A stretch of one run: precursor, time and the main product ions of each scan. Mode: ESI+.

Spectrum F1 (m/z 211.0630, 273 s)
84.049 48
86.063 73
97.029 39
102.931 43
114.047 85
129.026 48
138.076 48
141.013 38
154.012 90
168.012 74
169.019 52
183.082 109
194.047 74
211.064 999

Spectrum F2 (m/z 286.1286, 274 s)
85.059 159
86.063 679
95.050 108
102.936 66
110.028 78
116.024 146
132.052 999
133.054 119
155.082 76
229.062 76
243.064 57
251.052 116
265.003 61
284.186 59

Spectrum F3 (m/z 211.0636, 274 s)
85.005 39
86.029 38
86.062 244
87.069 26
89.026 33
98.025 84
138.076 57
153.039 36
154.015 53
167.089 34
178.010 38
183.078 69
185.092 30
211.063 999

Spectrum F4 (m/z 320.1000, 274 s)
85.069 52
120.035 919
121.036 52
155.083 112
166.022 999
167.022 74

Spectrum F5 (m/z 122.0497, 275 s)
79.024 52
105.030 999
106.033 97
113.916 41
122.051 237

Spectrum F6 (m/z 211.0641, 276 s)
86.063 193
87.068 34
98.000 32
98.024 79
114.049 61
136.970 40
138.065 35
139.079 49
154.014 155
155.023 58
166.958 65
167.035 27
183.078 75
211.063 999

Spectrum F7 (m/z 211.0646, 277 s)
86.026 17
86.063 115
98.023 81
126.039 24
138.080 30
139.078 28
168.008 20
169.017 20
171.885 18
183.077 23
184.049 19
189.025 20
193.086 27
211.065 999

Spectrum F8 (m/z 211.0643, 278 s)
86.063 113
87.052 26
98.023 79
111.024 21
114.049 31
115.035 23
138.078 49
154.016 53
155.888 19
156.097 19
183.081 75
185.102 24
187.008 18
211.066 999

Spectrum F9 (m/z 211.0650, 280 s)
83.026 17
86.064 200
98.023 50
111.003 21
123.027 19
138.076 28
152.010 24
154.013 34
155.019 20
155.095 36
169.927 19
183.080 63
187.020 17
211.066 999

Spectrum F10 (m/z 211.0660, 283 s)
86.066 168
87.059 47
98.029 64
114.049 234
126.031 46
142.022 54
152.040 51
154.016 120
165.078 46
169.888 42
183.075 53
184.091 47
195.046 70
211.067 999

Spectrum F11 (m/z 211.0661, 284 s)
82.914 38
84.928 45
86.064 294
98.021 170
114.050 35
132.843 45
138.075 63
147.945 42
150.012 48
155.019 40
171.059 38
183.076 48
203.956 40
211.065 999

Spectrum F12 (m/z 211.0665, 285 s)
83.057 31
86.064 147
98.013 50
137.018 26
138.078 113
146.908 27
154.018 148
155.098 72
156.111 24
156.999 27
167.081 24
183.081 55
184.893 25
211.066 999

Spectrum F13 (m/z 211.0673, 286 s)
86.065 193
97.069 30
98.024 107
113.028 34
114.050 87
139.073 32
149.880 28
154.013 43
155.015 36
162.973 28
167.998 40
171.052 28
190.959 31
211.068 999

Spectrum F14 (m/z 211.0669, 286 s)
84.933 50
86.066 107
98.025 88
114.039 36
138.078 72
140.009 38
150.048 42
154.018 102
166.065 39
168.031 61
180.904 53
183.087 55
186.888 39
211.067 999

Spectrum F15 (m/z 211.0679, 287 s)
86.063 133
98.027 48
98.935 38
99.050 40
130.891 46
138.076 115
139.065 38
154.017 53
161.946 43
167.097 61
183.084 199
190.041 45
193.067 53
211.068 999

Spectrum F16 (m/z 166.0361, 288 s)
81.013 93
84.032 96
84.929 479
85.010 96
120.037 224
124.008 117
124.042 999
125.025 69
137.048 72
143.948 134
144.951 72
147.986 90
149.052 79
166.040 489

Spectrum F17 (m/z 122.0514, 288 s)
105.032 999
106.033 140
122.053 282

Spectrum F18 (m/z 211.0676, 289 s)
80.918 29
86.067 135
98.024 115
114.053 30
138.072 45
139.074 34
150.012 30
154.014 33
155.019 34
164.027 30
166.058 33
183.084 91
200.995 39
211.068 999

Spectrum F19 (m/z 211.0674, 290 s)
86.064 161
95.014 14
97.004 16
97.972 19
98.023 25
114.053 17
125.029 15
138.078 52
143.937 15
153.982 23
154.020 44
158.034 15
183.083 119
211.068 999

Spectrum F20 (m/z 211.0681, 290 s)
86.066 116
98.014 38
105.026 35
114.051 116
138.078 41
140.095 45
150.018 44
154.001 48
155.097 55
183.086 79
190.917 34
192.017 37
195.049 40
211.069 999

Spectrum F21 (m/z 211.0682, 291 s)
86.067 152
98.024 47
114.047 42
123.020 38
136.085 45
138.081 72
139.081 28
154.014 44
155.103 35
168.014 44
171.917 28
183.085 54
183.960 34
211.069 999

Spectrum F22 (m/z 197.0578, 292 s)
86.066 47
98.023 83
99.022 57
107.048 57
124.064 64
125.913 43
138.017 40
154.019 100
157.046 45
169.071 104
172.923 45
174.912 62
181.085 40
197.057 999

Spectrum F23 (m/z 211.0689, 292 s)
86.064 206
93.009 53
98.027 155
99.029 79
99.054 69
114.052 96
127.039 61
154.018 90
165.006 47
166.052 59
167.096 51
170.897 79
204.901 45
211.069 999

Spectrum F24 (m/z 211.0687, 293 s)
86.066 170
98.027 116
98.059 43
114.047 30
123.071 20
138.062 36
154.019 107
163.018 33
164.082 22
166.064 64
168.011 82
178.009 31
187.003 73
211.068 999

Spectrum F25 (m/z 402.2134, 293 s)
102.056 70
173.028 49
242.023 49
244.047 103
283.161 993
284.162 320
288.795 53
303.012 70
314.838 63
346.347 70
348.872 51
357.399 51
386.063 67
402.214 999

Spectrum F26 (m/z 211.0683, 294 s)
84.930 24
86.073 41
98.028 88
114.048 85
138.078 27
153.011 26
154.018 67
156.023 25
168.019 37
171.049 37
183.090 116
191.997 26
193.005 36
211.071 999

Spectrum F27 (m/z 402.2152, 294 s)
83.057 73
95.050 69
115.920 57
144.936 57
194.801 57
263.904 57
283.161 960
284.163 193
285.167 67
286.170 60
328.883 92
348.371 64
361.994 99
402.214 999

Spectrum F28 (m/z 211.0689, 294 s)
81.041 30
86.067 128
98.021 62
110.022 30
113.031 41
138.077 87
151.964 39
153.016 38
154.018 104
155.103 30
183.084 62
185.105 34
194.051 83
211.069 999

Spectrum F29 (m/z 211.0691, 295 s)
86.062 144
87.070 30
98.020 99
99.028 27
108.022 35
126.033 37
133.036 27
138.077 58
144.020 37
151.013 33
154.021 107
191.094 35
196.998 31
211.069 999

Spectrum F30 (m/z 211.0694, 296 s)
84.050 25
86.066 172
103.014 33
109.035 33
133.936 30
134.945 24
151.016 22
154.018 66
155.026 30
155.099 28
183.082 116
187.938 27
194.038 22
211.070 999

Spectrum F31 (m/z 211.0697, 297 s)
86.067 119
87.070 62
98.023 221
110.001 39
114.052 67
138.078 53
149.001 37
154.018 47
167.098 36
179.055 44
183.083 36
184.076 34
194.053 34
211.071 999

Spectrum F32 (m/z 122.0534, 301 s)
79.026 80
96.991 45
103.016 78
105.033 999
122.054 232

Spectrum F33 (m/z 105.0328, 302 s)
79.027 190
81.497 52
103.019 159
105.032 999

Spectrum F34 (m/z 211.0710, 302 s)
86.064 130
94.034 38
98.027 42
138.073 95
140.059 34
149.887 37
154.019 95
155.096 44
167.097 40
168.014 30
168.081 30
183.085 140
193.047 40
211.071 999

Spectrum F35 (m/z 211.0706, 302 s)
84.931 48
86.065 252
87.070 55
98.025 46
98.942 34
125.945 36
132.989 43
154.025 101
169.039 44
183.092 60
185.099 44
185.969 50
192.030 57
211.068 999

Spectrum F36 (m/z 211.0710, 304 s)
86.068 103
98.027 27
114.023 23
114.049 70
121.983 37
138.081 31
141.056 25
154.017 92
155.102 37
168.016 27
183.083 114
183.998 21
211.072 999

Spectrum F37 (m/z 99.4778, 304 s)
77.973 131
86.974 187
87.980 222
95.980 207
96.977 999
96.994 424
97.973 172

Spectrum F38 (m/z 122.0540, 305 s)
105.033 999
106.035 79
122.054 357

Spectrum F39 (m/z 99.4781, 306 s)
78.991 111
87.974 327
87.997 315
96.976 999
96.996 153
97.967 140

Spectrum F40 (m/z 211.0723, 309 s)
86.066 181
98.029 54
114.047 36
120.931 40
124.008 47
136.981 36
138.077 66
155.022 50
155.101 51
166.070 43
183.086 57
187.961 51
198.927 37
211.072 999

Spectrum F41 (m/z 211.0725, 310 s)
86.048 52
86.066 189
87.070 41
98.022 74
111.017 33
138.086 39
150.076 39
150.883 30
154.020 82
166.085 36
182.013 51
183.088 262
189.936 57
211.074 999

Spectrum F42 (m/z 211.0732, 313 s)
86.063 156
94.012 41
96.050 36
98.025 74
109.894 36
114.055 58
115.965 45
126.031 40
138.081 72
139.954 33
155.028 46
171.064 38
183.089 148
211.073 999

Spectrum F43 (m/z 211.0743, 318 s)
86.068 182
114.051 20
115.051 22
124.059 25
138.085 81
149.888 27
154.026 42
166.068 21
168.017 52
170.020 17
183.089 185
185.099 16
193.018 21
211.074 999

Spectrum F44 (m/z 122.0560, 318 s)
103.019 58
105.034 999
106.039 184
122.056 364

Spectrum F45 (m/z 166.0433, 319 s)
84.026 90
84.929 142
105.033 94
106.002 105
107.010 135
107.025 213
120.041 288
121.035 195
124.047 640
125.040 157
133.025 101
137.060 97
137.968 120
166.041 999

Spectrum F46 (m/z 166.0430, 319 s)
82.040 143
83.039 143
84.016 111
93.041 160
98.010 111
102.936 127
106.027 111
120.044 282
123.048 176
124.046 999
139.040 168
143.951 188
148.047 106
166.043 639

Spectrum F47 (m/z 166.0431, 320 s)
84.931 153
107.023 50
120.019 60
120.042 185
124.045 999
126.046 63
126.065 50
133.003 69
137.059 75
139.077 56
149.060 63
152.014 119
161.945 119
166.045 560

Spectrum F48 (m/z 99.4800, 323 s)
87.994 182
88.973 294
96.978 999
97.958 182
97.975 150

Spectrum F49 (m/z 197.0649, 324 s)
85.077 50
96.017 41
99.033 63
124.072 71
153.090 43
153.990 52
154.026 134
154.919 48
169.074 43
177.042 43
180.046 50
185.012 56
194.971 60
197.066 999

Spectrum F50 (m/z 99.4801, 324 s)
82.039 92
86.970 135
87.976 384
96.978 999
97.946 111

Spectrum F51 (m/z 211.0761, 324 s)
86.068 179
97.027 43
98.029 143
118.922 59
123.058 66
126.038 43
153.017 38
154.020 134
155.104 48
168.022 36
173.938 34
185.113 48
194.029 63
211.076 999

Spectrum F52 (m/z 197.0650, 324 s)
93.998 68
98.029 111
115.922 47
133.935 68
142.912 79
153.011 54
154.026 120
157.980 59
167.913 45
169.026 45
170.089 61
174.913 47
192.856 66
197.066 999

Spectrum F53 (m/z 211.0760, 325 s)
74.910 38
80.028 36
86.071 355
98.018 40
126.000 41
136.060 41
138.085 40
147.041 40
154.024 152
155.019 36
155.109 36
182.027 55
183.086 97
211.076 999

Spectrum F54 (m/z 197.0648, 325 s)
98.027 21
108.926 31
124.062 35
131.902 41
138.968 35
141.097 26
143.924 34
151.037 49
154.020 131
169.082 32
173.904 22
174.914 22
190.902 24
197.065 999

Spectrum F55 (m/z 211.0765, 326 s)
86.069 164
87.065 24
110.031 20
114.055 24
122.973 30
138.082 47
151.094 18
154.035 34
155.101 25
164.877 21
166.082 32
171.006 23
183.091 112
211.078 999

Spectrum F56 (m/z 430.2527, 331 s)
95.056 114
156.845 52
165.988 42
199.045 40
210.862 54
298.071 44
311.196 999
312.209 116
313.212 40
377.749 45
410.155 45
428.130 49
430.255 878

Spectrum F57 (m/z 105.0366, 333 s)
79.029 130
80.034 41
103.023 66
105.038 999

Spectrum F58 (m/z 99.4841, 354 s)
74.913 78
87.980 160
96.982 999
97.001 199

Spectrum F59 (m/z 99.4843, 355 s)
74.918 48
87.981 75
88.102 83
96.982 999
97.981 80

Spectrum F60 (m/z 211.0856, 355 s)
86.071 211
91.031 39
98.032 100
99.033 88
138.092 147
154.030 43
167.103 45
168.075 61
174.988 51
176.940 45
183.100 145
185.106 49
194.072 51
211.084 999

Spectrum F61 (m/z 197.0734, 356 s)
80.923 77
98.031 108
99.060 82
117.045 40
124.077 44
125.084 40
135.018 55
140.956 68
142.104 40
142.925 46
154.031 269
155.038 44
178.051 42
197.075 999

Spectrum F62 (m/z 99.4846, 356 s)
87.978 598
96.983 999
97.958 74

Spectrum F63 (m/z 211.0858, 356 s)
86.073 194
98.033 55
100.086 55
114.059 172
116.020 55
138.094 59
139.013 59
154.033 84
156.916 46
166.074 53
169.048 53
183.102 92
190.911 53
211.086 999

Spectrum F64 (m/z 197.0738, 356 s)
98.032 75
121.041 57
136.049 66
154.030 123
155.111 100
169.029 32
169.088 49
190.851 63
197.074 999

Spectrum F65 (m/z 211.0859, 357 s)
86.073 132
98.030 29
100.045 27
114.059 24
118.019 28
138.089 24
141.929 27
153.029 53
154.030 50
155.110 40
165.089 28
168.090 23
170.913 38
211.086 999

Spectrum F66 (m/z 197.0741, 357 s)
98.031 45
100.047 137
124.079 137
125.082 118
135.074 54
153.022 45
154.031 224
164.024 54
169.086 125
197.074 999

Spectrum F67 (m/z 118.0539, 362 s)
75.923 36
76.894 47
93.930 44
94.917 35
96.912 40
102.921 31
104.905 44
118.054 999

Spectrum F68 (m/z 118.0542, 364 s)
76.911 119
92.924 45
93.989 80
112.924 99
118.054 999

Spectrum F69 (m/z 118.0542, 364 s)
76.912 84
85.919 77
94.902 45
94.920 113
94.935 113
96.989 90
118.052 999

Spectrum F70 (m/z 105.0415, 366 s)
79.033 165
95.025 60
103.026 145
105.041 999

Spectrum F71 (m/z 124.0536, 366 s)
83.041 54
84.023 15
105.039 11
106.044 52
115.941 7
124.054 999

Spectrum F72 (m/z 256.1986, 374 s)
83.068 75
94.041 64
95.060 88
110.041 118
160.935 59
195.040 62
200.079 62
201.014 59
203.917 62
214.082 88
233.787 67
233.839 155
251.838 62
256.198 999

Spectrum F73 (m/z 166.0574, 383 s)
83.040 60
84.014 113
97.039 79
97.970 71
120.049 267
120.891 45
124.011 83
124.034 75
124.055 627
125.039 131
139.065 60
148.065 158
166.059 999

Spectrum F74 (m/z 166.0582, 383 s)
84.024 137
84.941 52
97.047 68
120.048 64
123.055 45
124.005 40
124.057 999
125.056 141
140.051 64
148.987 52
161.970 42
166.057 332

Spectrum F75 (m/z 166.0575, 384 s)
84.938 155
108.060 45
120.052 172
124.056 999
125.044 110
139.091 82
142.028 77
149.067 65
166.058 640

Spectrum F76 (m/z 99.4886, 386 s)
87.980 113
88.980 226
96.986 999
97.986 162

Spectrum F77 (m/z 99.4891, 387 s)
83.979 138
87.983 280
88.982 91
92.923 91
96.987 999

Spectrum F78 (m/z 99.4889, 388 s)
80.957 54
87.980 163
88.980 203
96.933 108
96.987 999
97.876 88
97.982 81

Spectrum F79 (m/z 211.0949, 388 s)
86.076 259
98.036 140
112.998 66
114.063 155
119.031 61
127.093 56
138.094 163
141.030 41
154.034 51
155.120 61
157.995 33
166.057 74
184.111 61
211.095 999

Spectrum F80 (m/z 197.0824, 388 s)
98.025 76
98.045 62
116.942 60
131.921 97
133.903 72
142.925 49
151.061 60
154.038 55
155.038 67
181.044 51
188.982 49
192.043 49
192.941 51
197.081 999

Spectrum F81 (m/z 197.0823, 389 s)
100.051 114
111.017 63
113.053 58
141.953 109
154.001 30
154.042 54
155.051 82
169.095 77
172.937 58
197.083 999

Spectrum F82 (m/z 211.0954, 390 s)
84.940 21
86.076 204
98.038 101
121.987 30
138.087 34
153.031 27
153.134 25
154.040 42
168.038 19
170.155 34
183.106 63
211.094 999

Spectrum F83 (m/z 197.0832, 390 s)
98.030 56
123.050 56
137.026 53
137.077 102
141.102 63
144.033 63
154.035 133
154.902 58
156.099 53
169.095 92
170.100 68
179.040 56
195.067 75
197.082 999

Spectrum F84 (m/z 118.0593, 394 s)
76.911 47
93.919 37
94.923 186
101.039 45
105.004 45
110.936 36
112.920 28
118.059 999

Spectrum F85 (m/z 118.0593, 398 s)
94.923 246
104.913 116
118.059 999

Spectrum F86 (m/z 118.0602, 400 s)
76.915 118
78.913 34
85.926 42
94.919 40
96.921 53
118.059 999

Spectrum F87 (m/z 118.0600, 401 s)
76.918 130
92.930 32
94.919 58
105.991 39
112.008 58
112.931 29
115.926 31
118.059 999

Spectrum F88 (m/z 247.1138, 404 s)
92.042 72
119.027 79
124.059 999
135.902 82
153.943 82
189.053 96
195.014 110
203.113 130
212.102 100
214.885 69
221.101 76
229.108 113
230.099 100
245.076 69

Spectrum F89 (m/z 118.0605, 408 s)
76.917 152
91.943 27
94.911 49
94.925 164
103.934 42
112.931 38
118.061 999

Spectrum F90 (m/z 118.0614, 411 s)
76.916 153
78.915 33
94.923 74
102.930 53
104.918 72
106.995 53
115.933 33
118.062 999

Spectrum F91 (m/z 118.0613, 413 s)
74.922 31
76.916 87
94.922 50
96.989 47
112.933 40
118.062 999

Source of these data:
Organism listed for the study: Escherichia coli
Mass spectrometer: maXis 4G
Preparation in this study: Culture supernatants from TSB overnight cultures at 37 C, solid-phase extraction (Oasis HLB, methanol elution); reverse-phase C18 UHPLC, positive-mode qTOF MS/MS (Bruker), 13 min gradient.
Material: culture supernatant
Extract: solid-phase extraction, methanol eluate
Medium: tryptic soy broth
Title: AMG Bloom Attack
Keywords: bacteria, cultures, bloom
Repository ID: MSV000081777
